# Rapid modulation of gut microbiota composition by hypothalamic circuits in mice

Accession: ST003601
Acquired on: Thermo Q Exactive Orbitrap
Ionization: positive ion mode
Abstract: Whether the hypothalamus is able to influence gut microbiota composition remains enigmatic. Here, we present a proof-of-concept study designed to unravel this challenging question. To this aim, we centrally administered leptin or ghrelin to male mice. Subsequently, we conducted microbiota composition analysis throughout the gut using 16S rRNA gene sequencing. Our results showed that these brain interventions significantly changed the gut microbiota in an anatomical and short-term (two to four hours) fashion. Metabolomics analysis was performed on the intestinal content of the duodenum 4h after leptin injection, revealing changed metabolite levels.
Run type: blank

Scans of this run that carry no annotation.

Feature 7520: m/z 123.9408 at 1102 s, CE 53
Intense, 50-100%	77.0913
Moderate, 10-50%	57.0590 57.0681 59.0681 89.8881

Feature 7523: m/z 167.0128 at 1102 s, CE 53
Intense, 50-100%	121.0842
Moderate, 10-50%	50.1924 87.7900 92.0058

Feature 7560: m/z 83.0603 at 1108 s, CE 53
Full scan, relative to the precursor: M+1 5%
Intense, 50-100%	83.0604
Moderate, 10-50%	62.9981

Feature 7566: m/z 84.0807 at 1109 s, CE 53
Intense, 50-100%	84.0810
Moderate, 10-50%	56.0499

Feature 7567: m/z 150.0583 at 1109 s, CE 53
Intense, 50-100%	56.0498 61.0108 104.0524
Moderate, 10-50%	93.0575

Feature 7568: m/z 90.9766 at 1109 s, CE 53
Intense, 50-100%	73.0842
Moderate, 10-50%	71.0686

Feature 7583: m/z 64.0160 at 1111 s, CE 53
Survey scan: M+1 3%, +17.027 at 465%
Intense, 50-100%	59.7606 64.0185

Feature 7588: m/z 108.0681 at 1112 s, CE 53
Intense, 50-100%	53.4540 58.4924 65.8423 67.0798 78.1551 99.2861

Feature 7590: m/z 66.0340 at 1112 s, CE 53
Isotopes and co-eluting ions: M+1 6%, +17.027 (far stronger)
Intense, 50-100%	66.0341
Faint, 0-10%	53.1664

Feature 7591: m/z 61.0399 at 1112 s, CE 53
Intense, 50-100%	61.0401
Moderate, 10-50%	51.9178 54.3356 56.7582 57.1656 59.0177

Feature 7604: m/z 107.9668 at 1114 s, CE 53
Intense, 50-100%	61.6192 63.0000 67.6125 86.4136 90.4857 102.6733

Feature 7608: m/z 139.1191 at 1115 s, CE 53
Intense, 50-100%	92.1104
Moderate, 10-50%	51.7350 52.7217 53.4758 55.5688 56.1494 59.2707 64.2692 84.7624 121.0402 127.2765

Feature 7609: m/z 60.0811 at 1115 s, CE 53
Intense, 50-100%	60.0811
Faint, 0-10%	60.0447 60.0560

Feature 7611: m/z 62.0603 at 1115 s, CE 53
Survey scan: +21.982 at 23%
Intense, 50-100%	62.0605
Moderate, 10-50%	56.7766

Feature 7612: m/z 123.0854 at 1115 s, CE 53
Intense, 50-100%	80.0496 123.0853
Moderate, 10-50%	95.0604 96.0444 96.0745

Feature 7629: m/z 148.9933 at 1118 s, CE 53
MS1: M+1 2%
Intense, 50-100%	63.7292 66.2558 102.5470 107.9669 115.7032 142.4461

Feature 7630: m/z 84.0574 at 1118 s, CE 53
Intense, 50-100%	50.9235 56.0497 57.9540 60.8866

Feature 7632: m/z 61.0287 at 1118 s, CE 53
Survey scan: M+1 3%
Intense, 50-100%	61.0286
Moderate, 10-50%	53.6241

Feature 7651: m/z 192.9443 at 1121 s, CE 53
Intense, 50-100%	92.0040 108.9757 152.0652 180.7832
Moderate, 10-50%	103.8670

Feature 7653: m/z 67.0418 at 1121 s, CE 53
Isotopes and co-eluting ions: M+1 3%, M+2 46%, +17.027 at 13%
Intense, 50-100%	53.0214 63.4668

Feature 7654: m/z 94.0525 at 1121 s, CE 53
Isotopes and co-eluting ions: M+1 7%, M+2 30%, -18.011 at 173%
Intense, 50-100%	52.0185 61.5492 74.1684 74.8346

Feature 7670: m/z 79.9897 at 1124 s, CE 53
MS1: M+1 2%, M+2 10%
Intense, 50-100%	55.3277 55.8854 63.8203 74.2239

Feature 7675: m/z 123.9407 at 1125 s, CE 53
Intense, 50-100%	77.0913
Moderate, 10-50%	50.0269 59.0681 61.9738 84.8864

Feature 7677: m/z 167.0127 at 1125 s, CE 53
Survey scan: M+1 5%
Intense, 50-100%	53.3044 55.6381 62.2884 63.2119 78.4962 86.4432 92.0024 121.0846 128.7644

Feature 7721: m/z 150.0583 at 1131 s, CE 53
Intense, 50-100%	56.0499 61.0109 104.0527
Moderate, 10-50%	108.8676

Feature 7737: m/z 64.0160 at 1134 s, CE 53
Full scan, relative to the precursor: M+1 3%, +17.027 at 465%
Intense, 50-100%	51.2021 64.0184

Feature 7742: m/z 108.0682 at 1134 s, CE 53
Intense, 50-100%	51.3618 61.0685 63.0001 73.4619

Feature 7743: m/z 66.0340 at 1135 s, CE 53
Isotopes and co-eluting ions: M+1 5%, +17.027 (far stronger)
Intense, 50-100%	66.0341
Faint, 0-10%	51.9890

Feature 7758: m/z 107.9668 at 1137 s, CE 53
Intense, 50-100%	55.4539 62.9998 67.7248 69.4792 86.6814 95.1143 100.7078 102.3805

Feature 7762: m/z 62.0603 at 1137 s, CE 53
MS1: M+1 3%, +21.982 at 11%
Intense, 50-100%	62.0603
Moderate, 10-50%	53.0162

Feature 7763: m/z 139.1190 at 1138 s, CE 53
Intense, 50-100%	54.0765 92.1105 93.0449 120.0172

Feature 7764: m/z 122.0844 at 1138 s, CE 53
Intense, 50-100%	75.0757 105.0699
Moderate, 10-50%	79.0541 122.0852
Faint, 0-10%	69.8903

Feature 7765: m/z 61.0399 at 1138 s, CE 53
Intense, 50-100%	61.0400
Moderate, 10-50%	54.3660

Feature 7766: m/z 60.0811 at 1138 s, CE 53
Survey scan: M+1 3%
Intense, 50-100%	60.0811
Faint, 0-10%	60.0447 60.0560

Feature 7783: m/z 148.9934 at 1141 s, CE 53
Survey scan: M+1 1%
Intense, 50-100%	100.3347 107.9669
Moderate, 10-50%	53.9486 83.2663 84.8059

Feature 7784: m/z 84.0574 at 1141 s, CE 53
Intense, 50-100%	57.8470 61.8348 64.2471 65.8049

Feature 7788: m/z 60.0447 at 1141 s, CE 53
Intense, 50-100%	60.0447
Moderate, 10-50%	52.9402

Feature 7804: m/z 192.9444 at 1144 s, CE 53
Intense, 50-100%	57.9404 59.5336 92.0011 109.5797 113.9225 161.6017

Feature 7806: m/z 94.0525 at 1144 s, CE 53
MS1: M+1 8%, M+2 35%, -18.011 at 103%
Intense, 50-100%	52.6106 57.8711 64.9709 68.2504 70.5411 84.8060 86.6911 87.4879

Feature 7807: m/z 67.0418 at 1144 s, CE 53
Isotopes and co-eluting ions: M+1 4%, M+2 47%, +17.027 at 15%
Intense, 50-100%	55.5760

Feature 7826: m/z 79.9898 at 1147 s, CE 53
Intense, 50-100%	53.0216 54.0832 54.9271 57.0596 68.6949 73.1169

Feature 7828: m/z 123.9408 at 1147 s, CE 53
Intense, 50-100%	77.0913

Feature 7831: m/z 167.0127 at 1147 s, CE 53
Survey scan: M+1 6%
Intense, 50-100%	104.0578 121.0845 125.1336 140.0579

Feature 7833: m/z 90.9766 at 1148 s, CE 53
Intense, 50-100%	73.0843
Moderate, 10-50%	71.0685
Faint, 0-10%	50.0155

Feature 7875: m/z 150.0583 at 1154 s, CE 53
Intense, 50-100%	56.0498 61.0110
Moderate, 10-50%	104.0530 133.0317

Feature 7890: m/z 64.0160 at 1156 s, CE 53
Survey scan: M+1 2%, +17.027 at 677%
Intense, 50-100%	57.9378 59.4221 61.2476 64.0185

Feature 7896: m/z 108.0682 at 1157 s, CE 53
Intense, 50-100%	50.6810 55.5523 60.4765 60.7815 62.9999 63.7813 65.5368 80.2312 84.1578 97.1893

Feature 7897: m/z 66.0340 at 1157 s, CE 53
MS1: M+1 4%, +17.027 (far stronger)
Intense, 50-100%	66.0341

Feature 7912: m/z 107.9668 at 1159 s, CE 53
Intense, 50-100%	55.5081 62.9998
Moderate, 10-50%	50.1200 52.6697 68.3559 101.1750

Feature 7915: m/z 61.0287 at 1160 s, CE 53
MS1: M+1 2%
Intense, 50-100%	61.0288
Moderate, 10-50%	53.6361 54.6205 55.9476 57.7244

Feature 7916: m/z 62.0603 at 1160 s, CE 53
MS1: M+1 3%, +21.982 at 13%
Intense, 50-100%	62.0604
